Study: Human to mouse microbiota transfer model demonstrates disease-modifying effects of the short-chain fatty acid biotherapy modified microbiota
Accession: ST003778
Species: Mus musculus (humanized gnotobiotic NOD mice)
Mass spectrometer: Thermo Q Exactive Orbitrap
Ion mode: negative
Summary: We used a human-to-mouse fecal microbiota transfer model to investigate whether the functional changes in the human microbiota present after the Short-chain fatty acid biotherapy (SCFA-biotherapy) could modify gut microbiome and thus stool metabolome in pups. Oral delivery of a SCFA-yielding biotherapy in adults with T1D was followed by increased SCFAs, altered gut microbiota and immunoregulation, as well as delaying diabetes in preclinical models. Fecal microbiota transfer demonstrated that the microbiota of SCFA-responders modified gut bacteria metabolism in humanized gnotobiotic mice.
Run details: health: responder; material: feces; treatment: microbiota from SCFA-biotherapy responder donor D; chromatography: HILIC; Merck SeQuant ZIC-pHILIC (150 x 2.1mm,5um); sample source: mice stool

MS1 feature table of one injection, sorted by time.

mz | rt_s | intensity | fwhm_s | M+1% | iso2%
278.1027 | 521 | 5.1e5 | 34 | - | -
177.0676 | 521 | 4.6e5 | 16 | - | -
282.1456 | 521 | 3.8e5 | 33 | - | -
273.1341 | 521 | 3.1e5 | 15 | - | -
125.0243 | 522 | 2.6e6 | 22 | - | -
219.1067 | 522 | 1.6e6 | 39 | - | -
290.0671 | 522 | 5.6e5 | 23 | - | -
247.0393 | 522 | 5.2e5 | 15 | - | -
267.0983 | 522 | 3.4e5 | 5 | - | -
156.0777 | 523 | 1.0e6 | 13 | - | -
162.0772 | 523 | 9.6e5 | 14 | - | -
170.0822 | 523 | 5.2e5 | 34 | - | -
238.0360 | 523 | 4.5e5 | 10 | - | -
221.0566 | 523 | 3.3e5 | 8 | - | -
249.0619 | 523 | 3.1e5 | 17 | - | -
287.0926 | 524 | 1.4e6 | 15 | - | -
179.0825 | 524 | 8.5e5 | 17 | - | -
317.1145 | 524 | 6.1e5 | 31 | - | -
617.7643 | 524 | 5.8e5 | 30 | - | -
134.0472 | 524 | 5.3e5 | 19 | - | -
221.0932 | 524 | 5.2e5 | 31 | - | -
236.0928 | 524 | 4.3e5 | 40 | - | -
117.0192 | 524 | 3.9e5 | 20 | - | -
288.0551 | 524 | 3.1e5 | 4 | - | -
202.1084 | 524 | 3.1e6 | 32 | - | -
191.0019 | 524 | 1.5e6 | 12 | - | -
157.0869 | 524 | 7.9e5 | 39 | - | -
198.0408 | 524 | 7.7e5 | 38 | - | -
357.1190 | 524 | 5.7e5 | 37 | - | -
131.0349 | 524 | 5.0e5 | 23 | - | -
220.1186 | 524 | 4.7e5 | 15 | - | -
204.0334 | 524 | 4.6e5 | 34 | - | -
212.1039 | 524 | 4.2e5 | 18 | - | -
227.1038 | 524 | 3.5e5 | 12 | - | -
296.1130 | 524 | 3.3e5 | 15 | - | -
345.1305 | 524 | 3.1e5 | 4 | - | -
298.0930 | 525 | 1.2e6 | 18 | - | -
276.1101 | 525 | 9.9e5 | 17 | - | -
149.0719 | 525 | 9.8e5 | 19 | - | -
383.1274 | 525 | 6.9e5 | 32 | - | -
398.1683 | 525 | 6.7e5 | 39 | - | -
376.1519 | 525 | 5.7e5 | 45 | - | -
219.0876 | 525 | 5.0e5 | 76 | - | -
342.1314 | 525 | 3.8e5 | 9 | - | -
257.0784 | 525 | 3.4e5 | 30 | - | -
315.0658 | 526 | 1.7e6 | 15 | 18 | -
182.0822 | 526 | 4.6e5 | 18 | - | -
191.0609 | 526 | 3.5e5 | 4 | - | -
296.0767 | 527 | 5.1e5 | 20 | - | -
273.1100 | 527 | 4.5e5 | 16 | - | -
100.0403 | 527 | 3.1e5 | 20 | - | -
242.0669 | 528 | 1.5e6 | 21 | - | -
87.0086 | 529 | 3.1e6 | 21 | - | -
175.0248 | 529 | 1.8e6 | 15 | - | -
345.1783 | 529 | 3.1e5 | 44 | - | -
206.0458 | 530 | 2.5e6 | 13 | 13 | -
215.1289 | 530 | 1.1e6 | 12 | - | -
153.0392 | 530 | 8.0e5 | 11 | - | -
242.0777 | 530 | 4.6e5 | 65 | - | -
213.1244 | 530 | 3.1e5 | 27 | - | -
181.0177 | 531 | 1.1e6 | 15 | - | -
217.0829 | 531 | 9.8e5 | 32 | - | -
197.0566 | 531 | 7.1e5 | 53 | - | -
328.0706 | 531 | 6.0e5 | 13 | - | -
443.0901 | 531 | 5.2e5 | 18 | - | -
401.1069 | 531 | 4.8e5 | 37 | - | -
302.1244 | 531 | 4.3e5 | 30 | - | -
205.0354 | 531 | 4.2e5 | 18 | - | -
354.1191 | 531 | 3.6e5 | 19 | - | -
205.0175 | 532 | 7.5e5 | 14 | - | -
421.1604 | 532 | 4.0e5 | 30 | - | -
428.5870 | 532 | 3.9e5 | 18 | - | -
160.0404 | 532 | 3.9e5 | 17 | - | -
336.1091 | 532 | 3.4e5 | 37 | - | -
116.0174 | 532 | 3.2e5 | 14 | - | -
108.0215 | 532 | 3.1e5 | 13 | - | -
158.0948 | 533 | 3.6e5 | 11 | - | -
313.0924 | 533 | 3.5e5 | 71 | - | -
179.0568 | 533 | 3.4e5 | 26 | - | -
289.0928 | 534 | 2.2e6 | 24 | - | -
160.0074 | 534 | 1.8e6 | 15 | - | -
219.0511 | 534 | 1.2e6 | 29 | - | -
202.0291 | 534 | 1.1e6 | 15 | - | -
355.1487 | 534 | 8.6e5 | 12 | - | -
358.1133 | 534 | 7.5e5 | 21 | - | -
99.0450 | 534 | 7.4e5 | 47 | - | -
225.1125 | 534 | 4.6e5 | 72 | - | -
494.1405 | 534 | 3.7e5 | 9 | - | -
399.1416 | 534 | 3.7e5 | 9 | - | -
183.0774 | 534 | 3.4e5 | 28 | - | -
857.1761 | 534 | 3.3e5 | 12 | - | -
316.1028 | 534 | 3.2e5 | 8 | - | -
163.0612 | 534 | 2.0e6 | 52 | - | -
157.0141 | 534 | 1.8e6 | 16 | - | -
331.1020 | 534 | 9.2e5 | 28 | - | -
237.1243 | 534 | 3.9e5 | 33 | - | -
220.0285 | 534 | 3.7e5 | 15 | - | -
130.0872 | 534 | 3.3e5 | 38 | - | -
240.0624 | 534 | 3.1e5 | 11 | - | -
113.0243 | 535 | 2.1e6 | 20 | - | -
283.1417 | 535 | 1.8e6 | 51 | - | -
165.0306 | 535 | 1.5e6 | 17 | - | -
185.0455 | 536 | 2.5e6 | 19 | 11 | -
255.0987 | 536 | 2.2e6 | 17 | - | -
281.0664 | 536 | 1.0e6 | 16 | - | -
346.1139 | 536 | 5.4e5 | 25 | - | -
426.1499 | 536 | 3.2e5 | 5 | - | -
221.0666 | 537 | 2.9e6 | 26 | - | -
188.0563 | 537 | 1.8e6 | 29 | - | -
154.0621 | 537 | 1.2e6 | 21 | - | -
428.0852 | 537 | 9.5e5 | 16 | - | -
298.1063 | 537 | 7.7e5 | 15 | - | -
163.0503 | 537 | 5.5e5 | 23 | - | -
203.0926 | 537 | 4.2e5 | 74 | - | -
377.1026 | 537 | 3.9e5 | 39 | - | -
329.1147 | 537 | 3.7e5 | 18 | - | -
260.0234 | 537 | 3.6e5 | 25 | - | -
465.1517 | 537 | 3.4e5 | 39 | - | -
207.0665 | 537 | 3.3e5 | 15 | - | -
514.3266 | 537 | 3.1e5 | 31 | - | -
233.0666 | 538 | 2.5e6 | 23 | - | -
329.0870 | 538 | 4.9e5 | 44 | - | -
304.1514 | 538 | 3.6e5 | 31 | - | -
235.1189 | 538 | 3.4e5 | 44 | - | -
145.0658 | 539 | 1.1e6 | 14 | - | -
232.1190 | 539 | 8.9e5 | 28 | - | -
193.0176 | 539 | 7.8e5 | 31 | - | -
264.0183 | 539 | 6.8e5 | 16 | - | -
198.0230 | 539 | 5.7e5 | 14 | - | -
300.1216 | 539 | 4.2e5 | 67 | - | -
144.0302 | 540 | 1.0e6 | 15 | - | -
443.1247 | 540 | 5.6e5 | 12 | - | -
141.0557 | 541 | 7.0e5 | 39 | - | -
261.0621 | 541 | 6.0e5 | 38 | - | -
314.1007 | 541 | 4.3e5 | 24 | - | -
366.1192 | 541 | 3.1e5 | 17 | - | -
236.0789 | 541 | 3.1e5 | 10 | - | -
382.1619 | 542 | 1.4e6 | 27 | 25 | -
142.0509 | 542 | 1.2e6 | 65 | - | -
109.0294 | 542 | 8.7e5 | 21 | - | -
155.0350 | 542 | 8.2e5 | 34 | - | -
130.0509 | 542 | 3.3e5 | 42 | - | -
254.1149 | 542 | 3.2e5 | 22 | - | -
229.0982 | 543 | 8.7e5 | 19 | - | -
177.0770 | 543 | 4.0e5 | 52 | - | -
143.0713 | 543 | 3.7e5 | 56 | - | -
283.0469 | 543 | 3.4e5 | 55 | - | -
301.1054 | 543 | 3.1e5 | 27 | - | -
267.1101 | 544 | 1.3e6 | 15 | - | -
184.0438 | 544 | 8.7e5 | 17 | - | -
322.0925 | 544 | 6.6e5 | 25 | - | -
197.0820 | 544 | 3.5e5 | 21 | - | -
177.0404 | 544 | 2.5e6 | 15 | - | -
330.1153 | 544 | 1.7e6 | 22 | - | -
557.1407 | 544 | 1.3e6 | 18 | 24 | -
339.1315 | 544 | 5.2e5 | 25 | - | -
243.0512 | 544 | 4.8e5 | 31 | - | -
242.0128 | 544 | 4.6e5 | 19 | - | -
301.0515 | 544 | 3.7e5 | 17 | - | -
408.1414 | 545 | 3.8e5 | 6 | - | -
129.0193 | 546 | 2.0e6 | 17 | - | -
258.0617 | 546 | 3.6e5 | 25 | - | -
209.0820 | 547 | 2.0e6 | 14 | - | -
261.1093 | 547 | 1.5e6 | 29 | - | -
437.1560 | 547 | 5.6e5 | 29 | - | -
240.0990 | 547 | 4.3e5 | 57 | - | -
187.1087 | 548 | 2.4e6 | 25 | 13 | -
262.0830 | 548 | 2.2e6 | 17 | - | -
207.0875 | 548 | 2.0e6 | 25 | - | -
502.1361 | 548 | 3.2e5 | 8 | - | -
330.6158 | 549 | 6.1e5 | 17 | - | -
120.0453 | 549 | 5.4e5 | 18 | - | -
294.1462 | 549 | 4.4e5 | 18 | - | -
348.1284 | 549 | 3.1e5 | 21 | - | -
166.0510 | 550 | 1.5e6 | 19 | - | -
148.0767 | 550 | 1.3e6 | 16 | - | -
232.0284 | 550 | 7.6e5 | 71 | - | -
256.1303 | 550 | 4.8e5 | 18 | - | -
234.0630 | 551 | 1.9e6 | 15 | - | -
248.1141 | 551 | 1.5e6 | 18 | - | -
156.0303 | 551 | 1.2e6 | 16 | - | -
211.0280 | 551 | 8.6e5 | 15 | - | -
247.0282 | 551 | 6.1e5 | 15 | - | -
314.1237 | 551 | 5.9e5 | 22 | - | -
284.0904 | 551 | 4.2e5 | 18 | - | -
342.1193 | 551 | 3.7e5 | 42 | - | -
201.0878 | 551 | 3.4e5 | 22 | - | -
263.0344 | 552 | 1.4e6 | 13 | - | -
303.0724 | 552 | 1.3e6 | 23 | - | -
585.0551 | 552 | 7.3e5 | 15 | - | -
157.0618 | 552 | 4.3e5 | 25 | - | -
308.0791 | 552 | 4.0e5 | 27 | - | -
269.1507 | 552 | 3.4e5 | 12 | - | -
191.0560 | 553 | 1.4e6 | 26 | - | -
537.1244 | 553 | 1.3e6 | 15 | - | -
292.0243 | 553 | 8.9e5 | 18 | - | -
178.0179 | 553 | 8.1e5 | 15 | - | -
431.0970 | 553 | 6.1e5 | 15 | 46 | -
270.0714 | 553 | 4.5e5 | 19 | - | -
280.0943 | 553 | 4.3e5 | 22 | - | -
